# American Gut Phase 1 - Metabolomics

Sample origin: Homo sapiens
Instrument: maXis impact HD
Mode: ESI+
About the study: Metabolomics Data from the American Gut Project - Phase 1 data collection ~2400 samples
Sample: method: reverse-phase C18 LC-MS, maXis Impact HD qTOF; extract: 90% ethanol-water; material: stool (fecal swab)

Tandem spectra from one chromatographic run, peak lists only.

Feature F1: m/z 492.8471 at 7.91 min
- DOMINANT (above 60% of base peak): 311.2931
- MINOR (5-25%): 312.2983; 133.0849; 89.0576; 227.1987; 177.1103; 297.2755
- TRACE (below 5%): 221.1378; 171.1388; 87.0432; 95.0834; 98.9832; 298.2845; 283.2589; 320.2640; 265.1620; 491.3337; 80.0517

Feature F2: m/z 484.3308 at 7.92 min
- DOMINANT (above 60% of base peak): 311.2943
- MINOR (5-25%): 109.0993; 89.0598; 117.0944; 312.2960; 188.1044; 133.0851; 123.1137; 171.1355; 329.2517; 97.0604
- TRACE (below 5%): 248.9148; 173.1537; 177.1666; 481.3531; 329.1645; 173.1285; 237.1270; 482.3525; 151.0329; 175.1311; 235.0699; 262.1520; 319.2347; 356.7209; 291.0615; 300.2485; 378.2238; 420.7423; 151.1484; 439.3104; 227.2008; 111.1142; 221.1415

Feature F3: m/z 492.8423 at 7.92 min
- DOMINANT (above 60% of base peak): 311.2925
- MINOR (5-25%): 133.0846; 312.2971; 177.1116; 297.2762; 89.0586
- TRACE (below 5%): 102.0675; 267.2637; 313.2997; 441.2614; 81.0693; 199.1258; 283.2570; 87.0418; 484.3239; 117.0856

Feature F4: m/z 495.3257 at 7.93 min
- DOMINANT (above 60% of base peak): 311.2927; 495.3222
- MINOR (5-25%): 89.0587; 312.2967; 133.0835; 177.1101; 221.1369
- TRACE (below 5%): 267.2718; 95.0841; 131.0683; 199.1266; 146.0955; 313.2942; 493.3394; 90.0588; 134.0882; 227.2016

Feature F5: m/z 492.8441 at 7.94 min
- DOMINANT (above 60% of base peak): 311.2950
- MINOR (5-25%): 89.0586; 133.0845; 312.2945; 177.1116; 297.2784
- TRACE (below 5%): 171.1393; 111.1161; 178.1158; 298.2788; 227.1960; 313.2993; 210.1146; 492.8414; 124.0782; 221.1414; 267.2683; 362.2185; 484.8313

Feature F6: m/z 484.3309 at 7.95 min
- DOMINANT (above 60% of base peak): 311.2937
- MINOR (5-25%): 312.2978; 133.0834; 89.0586; 166.0906; 481.3499; 95.0838; 482.3453
- TRACE (below 5%): 177.1110; 313.2721; 377.2097; 267.2680; 313.2954; 144.0746; 83.0820; 97.0996; 211.1234; 343.2497; 123.1184; 272.0778; 173.1534; 87.0419; 111.0775; 210.1101; 109.0964; 232.1288; 188.0945; 199.0931; 142.1318; 252.8135; 482.3996; 85.1013

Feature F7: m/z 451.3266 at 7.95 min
- DOMINANT (above 60% of base peak): 311.2937
- MAJOR (25-60%): 312.2938; 89.0579; 133.0849
- MINOR (5-25%): 98.9859; 227.1951; 268.2656; 313.2984; 178.1081; 155.0999; 183.1772; 171.1385; 137.0574; 177.1152; 97.1022; 284.2674; 175.0892; 197.0585; 392.2215; 123.1142; 169.1901; 196.9523
- TRACE (below 5%): 283.1651; 309.1891; 449.1761; 157.1017; 312.0459; 207.2057; 448.9522; 377.3675; 399.1625; 434.2988

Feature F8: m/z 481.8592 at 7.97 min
- DOMINANT (above 60% of base peak): 311.2917
- MINOR (5-25%): 312.3061; 464.4068; 463.4184; 239.1501; 463.3874; 146.0938; 361.3137; 226.2641; 87.0416; 89.0587; 177.1056; 321.2410; 479.7872; 465.2766; 85.1047; 123.0821; 421.2447; 478.7964; 133.0854; 313.2819; 328.2178; 158.0995; 267.2687; 377.2115
- TRACE (below 5%): 99.1051; 189.1675; 382.3297; 388.2700; 175.0905; 175.1288; 240.1524; 268.2681; 165.1685; 387.3186

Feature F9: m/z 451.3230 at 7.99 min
- DOMINANT (above 60% of base peak): 311.2933
- MINOR (5-25%): 89.0591; 312.2972; 133.0845; 227.1973; 183.1736; 177.1099; 311.2422; 265.1671; 449.3325
- TRACE (below 5%): 449.3007; 124.0807; 413.2224; 171.1327; 268.2531; 371.2212; 184.1750; 313.2846; 123.1139; 131.0632; 221.1405; 243.2175; 413.3367; 267.2747; 281.1597; 347.0337; 99.1142; 135.0988; 263.1496; 267.1706; 449.1939

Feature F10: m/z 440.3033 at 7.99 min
- DOMINANT (above 60% of base peak): 311.2977
- MAJOR (25-60%): 133.0873
- MINOR (5-25%): 121.0976; 312.3000; 254.1015; 263.2736; 109.0675; 331.1737; 107.0883; 350.6911; 329.0872; 172.0128; 95.0838; 438.5300; 437.2274; 195.0058; 177.1098; 227.1991; 267.2637; 221.1354; 320.2865

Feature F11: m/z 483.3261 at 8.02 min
- DOMINANT (above 60% of base peak): 483.3322
- MINOR (5-25%): 117.0901; 166.0582; 480.3819; 291.2137; 83.0827; 85.0263; 89.0606; 303.2333; 173.1346; 266.2147; 173.1511; 480.4406; 121.0976; 214.1533; 313.2939; 463.3212; 466.3804; 364.2315; 239.1485; 87.0443; 331.2364; 465.3543; 467.3080

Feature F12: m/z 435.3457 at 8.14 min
- DOMINANT (above 60% of base peak): 98.9833
- MINOR (5-25%): 433.3074; 180.9744; 95.0807; 235.1269; 199.1696; 317.3176
- TRACE (below 5%): 197.0086; 267.1779; 301.1456; 116.9887; 120.0868; 162.1261; 433.3746; 419.3583

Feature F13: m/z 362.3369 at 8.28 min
- DOMINANT (above 60% of base peak): 362.3362
- MINOR (5-25%): 81.0701; 132.0821; 135.0841; 204.1815; 151.0950; 177.1062; 319.8551; 124.0743; 135.1154; 112.1103
- TRACE (below 5%): 191.8999; 175.1091

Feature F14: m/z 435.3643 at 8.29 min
- DOMINANT (above 60% of base peak): 98.9824
- MINOR (5-25%): 311.2920; 116.9928; 312.2948
- TRACE (below 5%): 164.9801; 199.0065; 213.9909; 80.9745; 151.1046; 214.9798; 267.1732; 247.0104; 210.9862; 95.0827; 283.0990; 312.2678; 216.9893; 229.0083; 417.3489; 433.2985; 191.1811; 432.9733

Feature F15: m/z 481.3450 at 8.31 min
- DOMINANT (above 60% of base peak): 481.3503
- MINOR (5-25%): 227.1971; 174.1534; 143.1008; 478.3645; 479.3443; 137.1339; 341.7487; 240.8775; 283.2557; 268.9352; 175.1271; 163.1441; 194.1163; 239.1444; 351.1250; 177.1102; 327.2209; 435.3613; 253.0534; 312.3199; 461.3853; 175.0966; 275.8068

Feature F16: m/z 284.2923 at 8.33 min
- DOMINANT (above 60% of base peak): 284.2945
- MINOR (5-25%): 182.0618; 133.0808; 279.9028; 228.2367; 281.2595
- TRACE (below 5%): 185.1190; 241.8555

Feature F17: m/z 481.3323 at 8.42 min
- DOMINANT (above 60% of base peak): 271.1593; 283.2643; 200.2009; 393.3358; 470.8660; 107.0615; 437.3350; 141.0914; 212.1299
- MAJOR (25-60%): 183.0427; 479.3016; 338.2526; 456.9193; 479.2181; 275.1082; 479.3641

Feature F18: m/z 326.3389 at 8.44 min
- DOMINANT (above 60% of base peak): 326.3400; 284.2932
- MAJOR (25-60%): 285.2979
- MINOR (5-25%): 84.0808; 133.0983; 283.8439; 215.1706; 283.3085; 245.0656
- TRACE (below 5%): 205.1891; 271.2415; 159.1134; 224.1452; 155.0728

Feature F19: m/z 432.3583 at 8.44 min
- DOMINANT (above 60% of base peak): 98.9830
- MAJOR (25-60%): 191.1057; 432.3533
- MINOR (5-25%): 151.0752; 109.0995; 189.0915; 164.0830; 152.0773; 178.9989; 249.0146; 414.3682; 181.0038; 193.0863; 99.1115; 133.0629; 195.9951; 214.9857
- TRACE (below 5%): 267.0800; 140.0002; 248.1043; 282.1088; 192.9817; 269.2396; 97.0991; 136.0883; 163.1103; 165.0781; 197.0075; 95.0460; 113.0209; 199.1473; 348.7755; 116.9898; 157.0958; 158.0713; 198.9914

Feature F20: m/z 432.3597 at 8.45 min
- DOMINANT (above 60% of base peak): 98.9830
- MAJOR (25-60%): 191.1033; 432.3565
- MINOR (5-25%): 192.1067; 164.0851; 152.0800; 267.1768; 151.0757; 430.3807; 197.0096; 176.0799; 325.3171; 116.9970; 415.3624; 180.9843; 414.3591; 153.0604; 190.1029; 213.0051; 199.9877; 430.2889; 163.0646; 385.3539; 146.1019; 173.0956; 228.9904; 248.1419; 347.8369
- TRACE (below 5%): 109.0963; 110.1025; 397.3419; 415.2552; 164.9695; 194.9930; 155.0671; 233.9943

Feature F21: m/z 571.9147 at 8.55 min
- DOMINANT (above 60% of base peak): 569.4047
- MAJOR (25-60%): 570.4043
- MINOR (5-25%): 173.1538; 115.1145; 214.1580; 117.0921; 81.0299; 289.2326; 329.3197
- TRACE (below 5%): 175.1154; 227.1949; 230.1566; 372.2454; 389.3371; 509.3859; 231.1900; 228.1907; 233.1708; 215.1827; 121.0606; 185.1315; 213.9608; 498.8938; 557.4553; 570.0993; 569.3098; 101.0955; 143.1080; 442.3075; 487.3493; 113.1298; 264.2574; 558.4647; 81.0168; 134.1027; 215.1626

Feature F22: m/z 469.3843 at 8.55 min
- DOMINANT (above 60% of base peak): 469.3868
- MAJOR (25-60%): 467.3332
- TRACE (below 5%): 239.1477; 467.2540; 167.0754; 467.2810; 120.0626; 121.1014; 88.0435; 229.0126; 467.2091; 191.1473; 311.2891; 466.5324; 313.2725; 450.4440; 151.1469; 161.0706; 177.1225; 162.9052; 335.2501; 429.3740; 230.2402; 308.1024; 332.2392; 466.3214; 171.0110; 466.3583; 113.0573; 311.2602; 341.2802; 358.3018; 299.2516; 316.1349; 466.8328

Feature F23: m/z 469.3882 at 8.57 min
- DOMINANT (above 60% of base peak): 469.3864
- MINOR (5-25%): 467.3310; 466.5363; 311.3018
- TRACE (below 5%): 133.0922; 421.3746; 449.4160; 81.0682; 241.1570; 466.3445; 149.1279; 285.2960; 411.3011; 137.0554; 454.3648; 368.2939; 466.3048; 183.2056; 256.2096; 310.3042; 313.1969; 149.0239; 175.0913; 100.0756; 263.2011

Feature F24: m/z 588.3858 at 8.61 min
- DOMINANT (above 60% of base peak): 227.1986; 588.3837
- MAJOR (25-60%): 585.4374
- MINOR (5-25%): 586.4116; 228.2011; 117.0900; 586.0533; 310.3083; 199.1300; 345.3534; 115.1117; 311.2915; 558.0159; 215.1314; 87.0428; 585.8999; 109.0962; 135.1162
- TRACE (below 5%): 216.1260; 177.1620; 281.2884; 346.2819; 230.1604; 465.3937; 170.1178; 276.1999; 125.0841; 585.9648; 585.2075; 283.2174; 377.0587; 411.7656; 586.8043; 525.4110; 315.1768; 347.3179

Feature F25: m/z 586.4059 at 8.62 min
- DOMINANT (above 60% of base peak): 227.1981
- MINOR (5-25%): 228.2041; 95.0856; 345.3492; 151.1462; 199.1678; 102.0778; 558.0162; 175.1304; 233.1741; 229.1460; 218.1709; 98.9824; 283.2676; 463.4120; 181.1313; 191.1734; 583.4146; 240.1410; 583.3610; 583.4616; 101.0546; 84.0394
- TRACE (below 5%): 487.8026; 116.0691; 145.1526; 188.0997; 276.8087; 285.9599; 527.4252; 117.0860; 144.1008; 257.1767; 584.4053

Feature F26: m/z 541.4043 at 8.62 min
- DOMINANT (above 60% of base peak): 541.4097
- MINOR (5-25%): 227.1990; 87.0411; 538.5478; 282.2753; 281.0559; 195.1330; 228.0354; 160.1079; 217.0838; 301.3074
- TRACE (below 5%): 199.1780; 193.0450; 197.1158; 312.3022; 499.2946; 249.0276; 539.3762; 539.5276; 328.1743; 175.1243; 244.1786; 358.2744; 133.0888; 219.1592; 281.2898; 131.0707; 257.1292; 81.0302; 284.2748; 539.2333; 261.1508; 483.3207; 259.1546; 507.4098; 539.4230

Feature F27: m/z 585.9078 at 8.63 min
- DOMINANT (above 60% of base peak): 227.1993
- MAJOR (25-60%): 585.9003
- MINOR (5-25%): 583.4303; 117.0888; 405.3727; 344.3420; 233.1687; 558.0086; 341.2216; 583.9373; 228.2020; 583.3619; 255.2299; 204.8898; 133.0840; 81.0321; 195.1463; 582.8637; 438.9028; 363.3234; 180.1738; 243.1589; 141.1691; 147.1140; 209.2155; 332.0637; 346.3493; 442.3053; 207.9632; 117.0393; 475.9907; 254.1734; 557.0762

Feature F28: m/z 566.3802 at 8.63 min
- DOMINANT (above 60% of base peak): 227.1993; 566.3726
- MINOR (5-25%): 311.2909; 282.2761; 228.2037; 564.3897; 199.1646; 256.2304; 309.2783; 310.3054; 563.8976; 564.4687; 191.7968; 311.3586; 89.0600; 275.1813; 312.3029; 299.2988; 563.3073; 87.0428; 98.0779; 126.1351; 298.2708; 315.7097; 370.3671; 563.6557; 327.3268; 186.1205; 265.2513; 275.1015; 313.2985; 407.3078
- TRACE (below 5%): 111.1152; 454.1079; 90.0610; 530.4507

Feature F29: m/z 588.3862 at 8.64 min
- DOMINANT (above 60% of base peak): 588.3837; 227.2007
- MAJOR (25-60%): 228.2039; 586.4292; 175.1328
- MINOR (5-25%): 585.9072; 86.0590; 117.0890; 87.0424; 173.1528; 558.0148; 81.0295; 233.1779; 115.1061; 109.1035; 311.2953; 93.0663; 277.2153; 391.3405; 570.7249; 413.9724; 83.0905; 99.1130; 283.2628; 463.4005; 164.1004; 199.1628; 558.0526; 568.4945; 227.1624; 245.9328; 159.1337; 586.4782; 190.1050; 232.1231; 305.8596

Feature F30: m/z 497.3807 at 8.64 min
- DOMINANT (above 60% of base peak): 497.3794
- MAJOR (25-60%): 160.0730
- MINOR (5-25%): 98.9822; 177.1031; 161.0814; 495.2961; 116.9903; 421.3080; 164.1515; 295.2298; 228.2407; 111.1150; 213.1484
- TRACE (below 5%): 141.0678; 87.0418; 422.3174; 159.0651; 181.1912; 223.1459; 400.2585; 377.3697; 196.1264; 495.3831; 113.1315; 203.1213; 495.5684; 148.0754; 285.2366; 297.1753; 367.3395; 494.4869; 99.0792; 126.9441; 145.0925; 151.1465; 379.3569

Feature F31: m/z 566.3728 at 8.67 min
- DOMINANT (above 60% of base peak): 566.3695
- MAJOR (25-60%): 227.1984
- MINOR (5-25%): 310.3128; 300.3090; 117.0883; 311.2908; 283.2590; 89.0574; 563.8873; 564.4103; 564.5275; 228.2002; 301.1991; 563.3322
- TRACE (below 5%): 281.2914; 563.3629; 175.1316; 183.1719; 222.1356; 171.1346; 520.5634; 87.0397; 284.2552; 233.1745; 239.1824; 309.3253; 299.3019; 101.0554; 195.1124; 282.2726; 279.1863; 558.2709; 563.2488

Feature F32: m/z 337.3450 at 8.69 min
- DOMINANT (above 60% of base peak): 321.3166; 83.0858; 85.1014; 298.3026; 319.3248; 109.0981; 335.1492
- MAJOR (25-60%): 267.2647; 87.0407; 163.0962; 162.8496; 125.0957; 290.2822; 320.2585; 96.0890; 156.1374; 99.1136

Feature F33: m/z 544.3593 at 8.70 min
- DOMINANT (above 60% of base peak): 544.3611; 227.1987
- MINOR (5-25%): 506.3402; 165.1693; 157.1239; 87.0405; 480.7466; 175.0914; 541.5515; 261.1075; 445.2870; 262.1967; 395.2288; 413.2507; 542.5579; 143.1048; 311.2091; 117.0886; 439.2777; 355.2417; 542.3658; 204.1497; 494.0062; 459.3313
- TRACE (below 5%): 197.1166; 339.3225; 542.4467; 149.1284; 255.2140; 355.2050; 89.0590; 311.2644; 371.1792

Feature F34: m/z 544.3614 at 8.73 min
- DOMINANT (above 60% of base peak): 544.3647
- MAJOR (25-60%): 117.0890
- MINOR (5-25%): 227.2042; 541.5241; 119.0878; 256.2386; 89.0564; 284.2666; 81.0306; 161.1094; 175.1317; 149.1328; 160.0662; 429.2930; 277.2413; 505.2505; 542.4111; 183.1708; 336.3369; 488.1385; 99.0757; 233.1731; 541.4015; 257.2680; 455.2184; 541.9445

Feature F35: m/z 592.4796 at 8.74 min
- DOMINANT (above 60% of base peak): 227.1991; 199.1679; 171.1373; 592.4823
- MAJOR (25-60%): 255.2317; 117.0894
- MINOR (5-25%): 175.1298; 200.1715; 310.3104; 115.1096; 256.2358; 311.2963; 339.3297; 173.1506; 228.2013; 575.4611; 233.1755; 86.0586; 590.4250; 481.6754
- TRACE (below 5%): 117.0530; 326.3070; 589.4020; 327.3351; 292.2190; 131.1042; 170.9198; 173.1183; 172.1350; 425.2925; 145.0996; 83.0848; 218.0253; 352.2537; 590.8491; 165.1261

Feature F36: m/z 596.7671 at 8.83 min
- DOMINANT (above 60% of base peak): 117.0887; 175.1297; 310.3200; 87.0429
- MAJOR (25-60%): 311.2905; 255.2369; 117.0522; 171.1330; 81.0296; 227.1951; 279.2202; 233.1770
- MINOR (5-25%): 278.8577; 594.3678; 182.9986; 328.3380; 110.0754; 298.2137; 365.9973; 186.1259; 222.1363; 275.7048; 273.1813; 403.3031; 593.5974; 95.0825; 244.1683; 246.1277; 115.0740; 89.0582; 144.1107; 378.6703; 385.2574; 522.3606; 295.2179; 368.7402

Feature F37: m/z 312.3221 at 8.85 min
- DOMINANT (above 60% of base peak): 312.3259
- MINOR (5-25%): 310.3151; 138.1340; 296.1721; 256.1387; 294.1900; 285.2384; 110.0914; 204.0105; 123.1160; 265.1057; 111.1164; 81.0659; 268.2932

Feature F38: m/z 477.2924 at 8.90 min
- DOMINANT (above 60% of base peak): 98.9825
- MINOR (5-25%): 435.3576; 267.1719; 309.1092
- TRACE (below 5%): 436.3541; 365.1754; 253.0476; 254.0519; 238.1818; 311.1008; 458.3215; 116.9960; 439.0493; 240.1840; 267.1404; 308.1913; 457.3556; 475.2858; 165.0955; 327.1198; 175.1331; 280.1401

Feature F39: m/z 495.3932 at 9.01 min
- DOMINANT (above 60% of base peak): 98.9830
- MINOR (5-25%): 435.3545; 457.3404; 495.3882; 236.2364; 116.9976; 171.1332; 283.1799; 145.0484; 436.3767; 237.2346
- TRACE (below 5%): 255.2332; 268.1785; 396.3346; 492.5552; 100.9876; 493.3736; 437.3561; 191.1746; 231.1100; 493.5417; 459.3196; 453.3073

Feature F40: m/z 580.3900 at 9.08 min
- DOMINANT (above 60% of base peak): 580.3842
- MAJOR (25-60%): 117.0909; 175.1327
- MINOR (5-25%): 255.2300; 578.4188; 227.1991; 186.1239; 228.2012; 233.1763; 559.4680; 562.5135; 244.1644; 81.0296; 185.1282; 133.0871; 291.2134; 115.0770; 261.2189; 232.1190; 157.1162; 221.1466; 406.3381; 159.0950; 215.1476; 313.7009; 161.1217; 231.1604; 311.2091; 331.7399; 577.9390; 267.1809; 273.1955; 85.0995; 235.2126; 292.2163; 528.4984
